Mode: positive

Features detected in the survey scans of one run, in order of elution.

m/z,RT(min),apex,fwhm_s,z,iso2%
657.545,17.06,1.1e2,5,-,-
685.569,17.06,1.0e2,8,-,-
696.606,17.06,9.8e1,4,-,-
313.229,17.06,7.1e1,26,-,-
537.154,17.06,6.4e1,11,-,-
663.457,17.06,6.1e1,4,-,-
733.519,17.06,4.5e1,4,-,-
438.373,17.07,1.3e2,6,-,-
567.546,17.07,1.2e2,25,-,-
545.454,17.07,1.1e2,4,-,-
760.198,17.07,1.0e2,14,-,-
501.388,17.07,9.5e1,10,-,-
411.349,17.07,8.1e1,21,-,-
460.365,17.07,6.6e1,3,-,-
711.585,17.07,6.0e1,5,-,-
367.310,17.07,5.8e1,7,-,-
505.426,17.08,1.3e2,25,-,-
626.533,17.08,1.3e2,11,-,-
451.380,17.08,1.2e2,12,-,-
613.513,17.08,1.2e2,13,-,-
668.586,17.08,1.2e2,4,-,-
463.384,17.08,1.2e2,18,-,-
631.566,17.08,1.1e2,8,-,-
678.657,17.08,1.0e2,9,-,-
502.418,17.08,9.9e1,9,-,-
597.484,17.08,8.1e1,4,-,-
402.285,17.08,6.3e1,28,-,-
336.291,17.08,5.0e1,6,-,-
719.685,17.08,4.5e1,4,-,-
856.676,17.08,4.3e1,4,-,-
802.585,17.08,3.9e1,2,-,-
581.553,17.09,1.3e2,3,-,-
561.494,17.09,1.3e2,6,-,-
654.576,17.09,1.3e2,10,-,-
464.404,17.09,1.3e2,15,-,-
568.452,17.09,1.2e2,5,-,-
540.426,17.09,1.0e2,9,-,-
703.529,17.09,9.9e1,11,-,-
380.316,17.09,9.9e1,20,-,-
501.399,17.09,9.7e1,8,-,-
381.308,17.09,8.5e1,5,-,-
697.580,17.09,7.7e1,6,-,-
716.542,17.09,6.7e1,6,-,-
399.293,17.09,6.4e1,9,-,-
354.284,17.09,6.1e1,30,-,-
352.295,17.09,5.0e1,7,-,-
409.344,17.09,4.9e1,9,-,-
528.537,17.09,4.8e1,6,-,-
635.401,17.09,4.1e1,5,-,-
638.630,17.10,1.3e2,3,-,-
539.515,17.10,1.2e2,20,-,-
443.322,17.10,1.1e2,28,-,-
481.428,17.10,1.0e2,13,-,-
627.514,17.10,9.3e1,10,-,-
423.343,17.10,9.0e1,7,-,-
616.448,17.10,9.0e1,4,-,-
692.663,17.10,8.7e1,3,-,-
704.675,17.10,8.5e1,8,-,-
425.365,17.10,7.9e1,9,-,-
788.584,17.10,7.6e1,18,-,-
470.448,17.10,7.4e1,15,-,-
146.981,17.10,6.6e1,23,-,-
291.249,17.10,6.6e1,18,-,-
575.394,17.10,5.9e1,6,-,-
442.419,17.10,5.2e1,9,-,-
785.626,17.10,4.2e1,3,-,-
514.524,17.10,4.2e1,3,-,-
103.956,17.10,3.9e1,6,-,-
509.463,17.11,1.3e2,35,-,-
491.413,17.11,1.2e2,14,-,-
459.336,17.11,1.1e2,20,-,-
511.486,17.11,1.1e2,8,-,-
453.400,17.11,1.0e2,18,-,-
629.544,17.11,9.8e1,4,-,-
555.443,17.11,9.1e1,7,-,-
744.563,17.11,8.9e1,2,-,-
666.661,17.11,8.6e1,4,-,-
651.636,17.11,8.3e1,6,-,-
392.294,17.11,7.3e1,4,-,-
421.333,17.11,7.0e1,5,-,-
689.641,17.11,6.8e1,3,-,-
679.674,17.11,5.2e1,6,-,-
553.528,17.12,1.2e2,24,-,-
436.372,17.12,1.0e2,31,-,-
415.290,17.12,9.8e1,5,-,-
515.408,17.12,9.7e1,8,-,-
669.557,17.12,8.7e1,4,-,-
740.620,17.12,8.2e1,16,-,-
702.665,17.12,7.7e1,15,-,-
639.621,17.12,6.8e1,5,-,-
403.294,17.12,6.7e1,36,-,-
760.563,17.12,6.0e1,5,-,-
382.323,17.12,5.4e1,7,-,-
738.639,17.12,5.0e1,3,-,-
557.443,17.12,1.4e2,14,-,-
584.483,17.12,1.3e2,8,-,-
559.464,17.12,1.2e2,6,-,-
726.628,17.12,8.5e1,4,-,-
747.557,17.12,7.7e1,6,-,-
383.326,17.12,6.1e1,42,-,-
708.700,17.12,5.1e1,6,-,-
795.527,17.12,4.6e1,6,-,-
730.690,17.12,4.6e1,4,-,-
479.414,17.13,1.3e2,20,-,-
525.500,17.13,1.1e2,4,-,-
499.389,17.13,1.1e2,29,-,-
439.387,17.13,1.0e2,6,-,-
475.386,17.13,1.0e2,5,-,-
652.538,17.13,8.8e1,8,-,-
405.308,17.13,8.5e1,17,-,-
511.382,17.13,4.9e1,5,-,-
195.121,17.13,3.9e1,9,-,-
473.358,17.14,1.2e2,13,-,-
451.385,17.14,1.1e2,12,-,-
645.565,17.14,1.1e2,5,-,-
688.638,17.14,9.9e1,33,-,-
394.331,17.14,9.5e1,14,-,-
501.394,17.14,8.7e1,7,-,-
533.358,17.14,8.0e1,8,-,-
423.348,17.14,7.6e1,6,-,-
102.090,17.14,7.5e1,4,-,-
444.338,17.14,5.5e1,5,-,-
556.563,17.14,5.3e1,5,-,-
182.189,17.14,4.2e1,26,-,-
430.318,17.14,4.1e1,3,-,-
530.441,17.15,1.4e2,17,-,-
605.557,17.15,1.4e2,7,-,-
609.584,17.15,1.4e2,14,-,-
712.604,17.15,1.2e2,4,-,-
498.491,17.15,9.2e1,5,-,-
408.348,17.15,8.3e1,23,-,-
381.313,17.15,7.8e1,56,-,-
417.301,17.15,6.6e1,7,-,-
577.371,17.15,6.4e1,5,-,-
513.508,17.15,5.1e1,3,-,-
398.349,17.15,4.8e1,7,-,-
507.448,17.16,1.3e2,3,-,-
603.540,17.16,1.2e2,3,-,-
599.500,17.16,1.1e2,15,-,-
658.607,17.16,1.0e2,17,-,-
474.379,17.16,7.8e1,10,-,-
429.301,17.16,7.1e1,5,-,-
582.461,17.16,6.2e1,5,-,-
434.367,17.16,5.2e1,7,-,-
542.547,17.16,4.4e1,8,-,-
787.580,17.16,3.8e1,4,-,-
810.701,17.16,3.7e1,5,-,-
487.365,17.17,1.3e2,12,-,-
521.467,17.17,1.2e2,3,-,-
450.388,17.17,1.1e2,14,-,-
475.377,17.17,1.0e2,5,-,-
498.484,17.17,1.0e2,24,-,-
489.395,17.17,9.6e1,4,-,-
643.559,17.17,9.3e1,6,-,-
740.642,17.17,8.6e1,3,-,-
541.426,17.17,7.9e1,10,-,-
716.669,17.17,6.9e1,17,-,-
730.678,17.17,6.1e1,3,-,-
412.370,17.17,6.1e1,13,-,-
716.526,17.17,6.0e1,4,-,-
657.547,17.17,1.3e2,4,-,-
638.631,17.17,1.2e2,19,-,-
461.368,17.17,1.2e2,26,-,-
545.463,17.17,1.1e2,8,-,-
637.612,17.17,1.0e2,2,-,-
462.383,17.17,1.0e2,9,-,-
467.420,17.17,1.0e2,13,-,-
429.311,17.17,9.9e1,11,-,-
655.548,17.17,9.2e1,4,-,-
638.524,17.17,8.1e1,4,-,-
426.387,17.17,7.1e1,21,-,-
358.256,17.17,5.7e1,6,-,-
675.498,17.17,5.0e1,5,-,-
635.598,17.18,1.3e2,8,-,-
609.591,17.18,1.3e2,5,-,-
512.502,17.18,1.2e2,43,-,-
463.384,17.18,1.1e2,16,-,-
449.368,17.18,1.1e2,31,-,-
672.611,17.18,1.1e2,3,-,-
645.575,17.18,9.7e1,3,-,-
665.640,17.18,7.9e1,6,-,-
711.592,17.18,7.6e1,2,-,-
435.354,17.19,7.1e1,6,-,-
611.614,17.19,7.0e1,4,-,-
609.479,17.19,6.6e1,5,-,-
527.527,17.19,6.3e1,7,-,-
694.690,17.19,5.2e1,3,-,-
409.343,17.19,5.0e1,5,-,-
833.613,17.19,3.7e1,6,-,-
666.627,17.20,1.4e2,5,-,-
575.504,17.20,1.3e2,6,-,-
531.446,17.20,1.2e2,4,-,-
682.601,17.20,8.9e1,5,-,-
380.320,17.20,8.5e1,14,-,-
736.524,17.20,8.5e1,6,-,-
411.346,17.20,8.3e1,6,-,-
533.347,17.20,7.6e1,8,-,-
679.663,17.20,6.1e1,3,-,-
720.692,17.20,5.8e1,5,-,-
467.415,17.21,1.1e2,9,-,-
627.514,17.21,1.0e2,7,-,-
583.575,17.21,9.9e1,12,-,-
790.588,17.21,7.8e1,3,-,-
659.498,17.21,7.7e1,3,-,-
739.599,17.21,7.1e1,3,-,-
617.457,17.21,7.1e1,6,-,-
336.291,17.21,6.2e1,3,-,-
392.297,17.21,5.9e1,3,-,-
430.319,17.21,4.5e1,4,-,-
500.502,17.21,3.7e1,5,-,-
685.415,17.22,1.4e2,5,-,-
702.513,17.22,1.4e2,10,-,-
493.427,17.22,1.3e2,17,-,-
544.459,17.22,1.3e2,13,-,-
658.596,17.22,1.2e2,11,-,-
477.404,17.22,1.2e2,7,-,-
462.387,17.22,1.0e2,53,-,-
515.414,17.22,9.3e1,10,-,-
704.678,17.22,9.2e1,4,-,-
744.550,17.22,7.8e1,7,-,-
707.475,17.22,6.5e1,14,-,-
667.538,17.22,6.3e1,5,-,-
786.605,17.22,6.1e1,7,-,-
352.300,17.22,5.3e1,13,-,-
706.481,17.22,4.7e1,5,-,-
428.407,17.22,3.7e1,4,-,-
598.509,17.23,1.4e2,5,-,-
747.513,17.23,1.4e2,4,1,-
601.503,17.23,1.3e2,4,-,-
652.645,17.23,1.2e2,16,-,-
688.649,17.23,1.1e2,13,-,-
516.426,17.23,1.1e2,10,-,-
686.625,17.23,1.0e2,4,-,-
409.350,17.23,6.1e1,4,-,-
433.344,17.23,5.5e1,9,-,-
555.437,17.23,9.5e1,4,-,-
540.423,17.23,8.9e1,3,-,-
677.642,17.23,8.0e1,6,-,-
582.471,17.23,8.0e1,5,-,-
541.433,17.23,7.8e1,6,-,-
455.357,17.23,7.1e1,3,-,-
691.665,17.23,5.7e1,3,-,-
490.418,17.24,1.2e2,12,-,-
525.489,17.24,1.2e2,6,-,-
671.570,17.24,1.0e2,5,-,-
415.292,17.24,1.0e2,25,-,-
423.339,17.24,1.0e2,12,-,-
502.415,17.24,9.7e1,3,-,-
569.566,17.24,7.1e1,5,-,-
500.396,17.24,7.1e1,19,-,-
483.366,17.24,6.7e1,7,-,-
705.504,17.24,6.2e1,3,-,-
790.573,17.24,5.8e1,5,-,-
547.365,17.24,4.5e1,5,-,-
557.448,17.25,1.4e2,18,-,-
509.461,17.25,1.4e2,3,-,-
530.445,17.25,1.3e2,7,-,-
525.495,17.25,1.3e2,18,-,-
473.353,17.25,1.2e2,7,-,-
661.620,17.25,8.1e1,4,-,-
460.369,17.25,7.7e1,5,-,-
195.123,17.25,4.1e1,5,-,-
664.649,17.26,1.4e2,8,-,-
217.103,17.26,1.0e2,29,-,-
746.544,17.26,9.5e1,16,-,-
420.327,17.26,9.3e1,5,-,-
488.395,17.26,9.2e1,16,-,-
448.373,17.26,8.1e1,12,-,-
367.308,17.26,6.6e1,4,-,-
426.384,17.26,6.3e1,4,-,-
770.587,17.26,5.9e1,4,-,-
431.318,17.26,5.2e1,15,-,-
349.284,17.26,4.8e1,10,-,-
358.260,17.26,4.5e1,8,-,-
215.121,17.26,4.4e1,24,-,-
355.279,17.26,4.2e1,4,-,-
603.532,17.27,1.4e2,11,-,-
585.467,17.27,1.2e2,7,-,-
655.548,17.27,1.0e2,4,-,-
692.667,17.27,9.7e1,10,-,-
641.529,17.27,8.8e1,3,-,-
597.599,17.27,8.1e1,5,-,-
369.308,17.27,5.6e1,10,-,-
744.692,17.27,4.7e1,5,-,-
561.491,17.28,1.3e2,11,-,-
371.266,17.28,6.7e1,7,-,-
833.214,17.28,4.8e1,8,-,-
556.564,17.28,4.6e1,10,-,-
493.433,17.28,1.3e2,5,-,-
589.517,17.28,1.2e2,3,-,-
429.303,17.28,9.6e1,4,-,-
637.622,17.28,9.2e1,5,-,-
697.574,17.28,8.1e1,4,-,-
718.686,17.28,7.6e1,14,-,-
920.697,17.28,3.9e1,5,-,-
843.654,17.28,3.9e1,4,-,-
601.493,17.29,1.4e2,4,-,-
399.303,17.29,9.1e1,6,-,-
659.598,17.29,8.9e1,10,-,-
597.496,17.29,8.6e1,3,-,-
706.681,17.29,8.1e1,5,-,-
434.358,17.29,6.0e1,4,-,-
426.394,17.29,5.7e1,6,-,-
377.310,17.29,5.2e1,6,-,-
857.665,17.29,3.8e1,5,-,-
512.399,17.30,1.4e2,37,-,-
633.580,17.30,1.4e2,8,-,-
567.539,17.30,1.3e2,6,-,-
575.511,17.30,1.3e2,10,-,-
738.614,17.30,6.6e1,4,-,-
456.433,17.30,5.5e1,3,-,-
788.587,17.30,5.5e1,8,-,-
514.525,17.30,4.2e1,7,-,-
609.582,17.31,1.4e2,17,-,-
616.454,17.31,1.0e2,5,-,-
688.176,17.31,1.0e2,8,-,-
439.385,17.31,9.0e1,9,-,-
395.328,17.31,8.0e1,48,-,-
721.544,17.31,7.2e1,5,-,-
625.618,17.31,6.3e1,7,-,-
542.550,17.31,4.5e1,4,-,-
558.473,17.32,1.3e2,2,-,-
589.524,17.32,1.2e2,18,-,-
700.199,17.32,1.1e2,6,1,-
617.557,17.32,1.1e2,5,-,-
453.393,17.32,1.0e2,6,-,-
583.581,17.32,8.4e1,13,-,-
722.577,17.32,7.3e1,4,-,-
442.421,17.32,4.7e1,3,-,-
427.388,17.32,4.4e1,7,-,-
512.502,17.33,1.3e2,30,-,-
654.562,17.33,1.0e2,3,-,-
460.362,17.33,8.2e1,5,-,-
470.454,17.33,8.0e1,16,-,-
421.339,17.33,7.4e1,16,-,-
102.090,17.33,7.0e1,9,-,-
714.555,17.33,6.1e1,4,-,-
694.472,17.33,5.8e1,5,-,-
457.342,17.33,5.0e1,4,-,-
581.561,17.34,1.3e2,14,-,-
690.651,17.34,1.1e2,5,-,-
273.164,17.34,1.1e2,44,-,-
569.458,17.34,1.0e2,4,-,-
555.547,17.34,7.7e1,9,-,-
717.537,17.34,7.0e1,11,-,-
716.677,17.34,6.3e1,4,-,-
525.399,17.34,5.2e1,5,-,-
336.287,17.34,4.4e1,6,-,-
658.608,17.34,1.2e2,13,-,-
489.394,17.34,1.1e2,15,-,-
688.520,17.34,1.1e2,10,-,-
471.357,17.34,5.6e1,5,-,-
684.578,17.35,1.4e2,3,-,-
530.445,17.35,1.2e2,4,-,-
710.604,17.35,8.3e1,6,-,-
764.507,17.35,7.5e1,6,-,-
612.151,17.35,7.0e1,6,-,-
661.475,17.35,6.9e1,4,-,-
511.381,17.35,6.0e1,9,-,-
444.332,17.35,5.6e1,14,-,-
639.642,17.35,5.6e1,7,-,-
513.505,17.35,4.8e1,8,-,-
800.630,17.35,4.6e1,3,-,-
500.497,17.35,3.4e1,4,-,-
652.651,17.36,1.2e2,4,-,-
726.617,17.36,9.2e1,4,-,-
489.403,17.36,8.8e1,6,-,-
909.626,17.36,8.8e1,6,-,-
763.505,17.36,8.6e1,10,-,-
569.558,17.36,8.2e1,11,-,-
716.545,17.36,7.6e1,7,-,-
448.371,17.36,7.1e1,4,-,-
689.514,17.36,7.0e1,10,-,-
948.686,17.36,6.4e1,3,-,-
598.617,17.36,4.7e1,6,-,-
385.281,17.36,4.3e1,4,-,-
195.124,17.36,4.1e1,4,-,-
481.431,17.37,1.1e2,8,-,-
682.597,17.37,1.1e2,5,-,-
516.428,17.37,1.0e2,13,-,-
515.404,17.37,8.2e1,3,-,-
420.337,17.37,7.7e1,5,-,-
489.319,17.37,6.8e1,9,-,-
680.677,17.37,6.5e1,4,-,-
998.254,17.37,5.3e1,5,-,-
505.423,17.38,1.3e2,6,-,-
498.486,17.38,1.1e2,30,1,-
904.668,17.38,1.0e2,9,1,-
688.639,17.38,1.0e2,5,-,-
405.309,17.38,7.9e1,25,-,-
447.358,17.38,7.7e1,6,-,-
541.535,17.38,6.9e1,5,-,-
431.321,17.38,6.3e1,4,-,-
918.679,17.38,5.7e1,5,-,-
789.600,17.38,4.1e1,3,-,-
490.424,17.39,1.1e2,6,-,-
631.564,17.39,1.1e2,16,-,-
545.461,17.39,1.1e2,9,-,-
865.592,17.39,1.0e2,5,1,-
616.446,17.39,8.6e1,6,-,-
